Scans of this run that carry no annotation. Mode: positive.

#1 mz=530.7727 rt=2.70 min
129.087;0.51,
155.069;0.38,
172.094;0.22,
199.094;0.23,
244.115;0.24,
284.118;0.63,
301.145;0.27,
332.169;0.33,
332.682;0.27,
353.174;0.20,
380.698;1.00,
381.199;0.61,
398.198;0.50,
429.229;0.26,
429.736;0.29,
464.239;0.22,
477.283;0.21,
478.226;0.23,
486.231;0.27,
495.252;0.31,
496.270;0.22,
509.260;0.22

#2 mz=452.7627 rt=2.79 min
110.052;0.22,
126.038;0.48,
127.071;0.19,
129.087;0.69,
167.106;0.21,
169.094;0.21,
183.139;0.31,
186.113;0.26,
201.111;0.24,
211.137;0.22,
213.113;1.00,
214.116;0.54,
244.121;0.22,
244.152;0.20,
283.170;0.20,
299.161;0.21,
347.693;0.71,
348.198;0.30,
354.207;0.40,
355.206;0.34,
396.220;0.19,
451.261;0.51

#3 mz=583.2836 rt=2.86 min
120.061;0.17,
129.088;0.35,
130.039;0.19,
155.069;0.41,
185.084;0.19,
213.110;0.51,
215.124;0.19,
217.089;0.18,
229.141;0.21,
254.146;0.29,
257.073;0.21,
311.171;0.30,
343.681;0.20,
349.194;0.24,
372.222;0.20,
395.186;0.17,
413.145;0.18,
419.119;0.18,
469.263;0.18,
486.233;0.43,
487.237;0.38,
583.283;1.00

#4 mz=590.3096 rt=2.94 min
101.057;0.11,
126.041;0.17,
187.095;0.13,
195.100;0.14,
244.121;0.47,
266.105;1.00,
310.172;0.15,
311.175;0.12,
335.164;0.49,
344.175;0.13,
362.187;0.11,
363.159;0.39,
407.223;0.23,
408.228;0.15,
409.227;0.14,
432.220;0.15,
457.758;0.17,
458.252;0.15,
460.219;0.19,
461.215;0.14,
477.295;0.12,
482.188;0.12

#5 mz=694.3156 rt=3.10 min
57.005;0.04,
126.037;0.05,
167.102;0.04,
187.099;0.06,
204.073;0.07,
215.123;0.05,
245.102;0.04,
266.110;0.07,
310.171;0.05,
311.174;0.07,
335.172;0.05,
363.167;0.05,
384.149;0.07,
407.216;0.05,
429.226;0.04,
492.699;0.04,
500.277;0.04,
506.274;0.04,
526.255;0.05,
597.267;0.05,
598.265;0.06,
694.317;1.00

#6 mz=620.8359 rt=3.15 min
196.046;0.29,
212.091;0.29,
213.109;0.42,
244.114;0.41,
257.156;0.30,
337.148;1.00,
347.702;0.43,
372.675;0.29,
390.180;0.37,
396.215;0.77,
396.716;0.39,
397.221;0.46,
408.229;0.53,
420.225;0.32,
422.237;0.48,
450.222;0.55,
464.251;0.34,
490.135;0.35,
501.782;0.35,
548.290;0.31,
597.331;0.57,
611.859;0.29

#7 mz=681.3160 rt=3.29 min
126.042;0.13,
155.063;0.23,
159.077;0.13,
169.048;0.13,
197.119;0.20,
199.125;0.13,
227.180;0.14,
229.138;0.13,
327.196;0.16,
340.163;0.13,
365.210;0.16,
368.182;0.13,
371.187;0.13,
383.673;0.14,
477.659;0.13,
566.296;0.29,
568.240;0.37,
613.229;0.15,
615.799;0.14,
640.842;0.13,
661.789;0.13,
681.318;1.00

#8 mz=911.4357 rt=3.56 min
138.039;0.35,
204.075;0.25,
231.090;0.35,
258.137;1.00,
293.109;0.50,
371.226;0.62,
421.199;0.28,
422.148;0.40,
523.194;0.40,
534.295;0.96,
535.293;0.56,
541.210;0.48,
635.339;0.29,
645.325;0.27,
654.300;0.30,
663.337;0.42,
664.330;0.37,
764.385;0.25,
792.366;0.36,
793.378;0.32,
893.397;0.34,
911.434;0.36

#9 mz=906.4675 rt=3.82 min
130.032;0.09,
209.088;0.09,
229.145;0.09,
303.086;0.09,
307.170;0.08,
329.147;0.09,
343.132;0.08,
348.062;0.08,
412.273;0.08,
413.097;0.08,
429.083;0.08,
429.174;0.08,
525.241;0.08,
551.307;0.08,
593.766;0.08,
677.399;0.09,
688.012;0.09,
715.229;0.08,
745.364;0.11,
758.348;0.08,
892.889;0.08,
906.467;1.00

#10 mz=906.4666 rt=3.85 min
126.044;0.15,
129.093;0.17,
136.059;0.18,
197.091;0.15,
205.105;0.15,
215.122;0.15,
258.122;0.18,
300.193;0.15,
325.225;0.17,
328.049;0.14,
344.164;0.15,
356.228;0.15,
382.202;0.14,
401.164;0.15,
420.162;0.16,
439.502;0.15,
500.207;0.15,
736.404;0.17,
782.354;0.19,
830.978;0.15,
852.107;0.15,
906.459;1.00

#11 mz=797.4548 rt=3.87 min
187.130;0.08,
195.105;0.16,
197.113;0.08,
213.111;0.16,
279.131;0.08,
294.185;0.10,
310.167;0.08,
311.173;0.10,
325.140;0.08,
326.161;0.13,
343.191;0.14,
407.226;0.95,
408.228;0.17,
504.279;0.37,
505.280;0.12,
601.332;1.00,
602.335;0.27,
603.334;0.10,
698.386;0.18,
699.385;0.11,
794.446;0.09,
797.458;0.60

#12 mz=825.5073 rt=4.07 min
118.076;0.07,
155.110;0.08,
227.171;0.22,
229.105;0.10,
229.153;0.08,
237.151;0.07,
284.117;0.11,
312.138;0.07,
364.223;0.07,
369.210;0.15,
395.112;0.10,
397.204;0.09,
398.199;0.10,
416.232;0.08,
486.253;1.00,
487.253;0.26,
510.186;0.14,
599.335;0.13,
600.342;0.15,
623.383;0.13,
736.453;0.08,
825.508;0.18

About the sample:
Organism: Homo sapiens
Acquired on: maXis
Run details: method: C18 reversed-phase, positive ESI, maXis qTOF; material: sputum
Project: Cross Sectional CF Sputum Samples
Tags: cystic fibrosis, sputum
MassIVE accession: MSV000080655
